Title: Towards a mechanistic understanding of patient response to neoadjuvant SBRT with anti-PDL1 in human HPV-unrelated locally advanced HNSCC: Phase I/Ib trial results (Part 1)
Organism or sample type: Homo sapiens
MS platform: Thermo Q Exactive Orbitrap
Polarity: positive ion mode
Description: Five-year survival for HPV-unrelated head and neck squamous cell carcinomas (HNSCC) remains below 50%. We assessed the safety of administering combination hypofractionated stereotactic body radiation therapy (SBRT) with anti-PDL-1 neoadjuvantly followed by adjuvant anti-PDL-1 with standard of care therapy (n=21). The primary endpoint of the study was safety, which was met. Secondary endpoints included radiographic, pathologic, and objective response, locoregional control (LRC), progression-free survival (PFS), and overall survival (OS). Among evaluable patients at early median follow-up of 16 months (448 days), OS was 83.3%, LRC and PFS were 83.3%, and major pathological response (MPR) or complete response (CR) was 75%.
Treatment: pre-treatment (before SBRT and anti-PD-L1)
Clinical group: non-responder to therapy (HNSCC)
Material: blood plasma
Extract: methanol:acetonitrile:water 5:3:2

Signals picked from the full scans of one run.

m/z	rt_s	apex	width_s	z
106.050	232	4.0e4	2	-
199.180	234	5.9e4	4	-
512.335	234	2.7e5	3	1
582.207	234	2.6e5	4	1
283.631	234	1.0e5	2	-
85.068	234	8.5e4	6	-
219.500	234	8.4e4	8	-
83.081	234	7.3e4	11	-
338.341	234	6.6e4	5	-
83.040	234	6.5e4	13	-
69.495	234	6.3e4	7	-
143.011	234	5.7e4	4	-
152.036	234	5.3e4	4	-
151.996	234	5.1e4	2	-
72.045	234	4.4e4	5	-
293.098	234	4.3e4	4	-
115.076	234	4.1e4	3	-
310.162	234	2.2e5	6	2
160.984	234	1.7e5	10	-
102.067	234	1.6e5	15	-
656.226	234	1.6e5	4	1
347.012	234	1.4e5	12	-
296.146	234	1.4e5	3	2
100.040	234	1.4e5	5	-
190.979	234	1.3e5	21	-
242.022	234	1.1e5	2	-
179.014	234	9.7e4	9	-
486.960	234	9.5e4	8	-
311.633	234	9.0e4	5	-
127.050	234	8.5e4	9	-
142.050	234	8.4e4	4	-
344.014	234	8.1e4	11	-
203.022	234	7.9e4	7	-
82.015	234	7.8e4	17	-
378.242	234	7.7e4	6	-
171.959	234	7.3e4	4	-
239.118	234	7.0e4	6	-
559.131	234	6.7e4	9	-
309.131	234	6.0e4	5	-
556.173	234	5.8e4	2	-
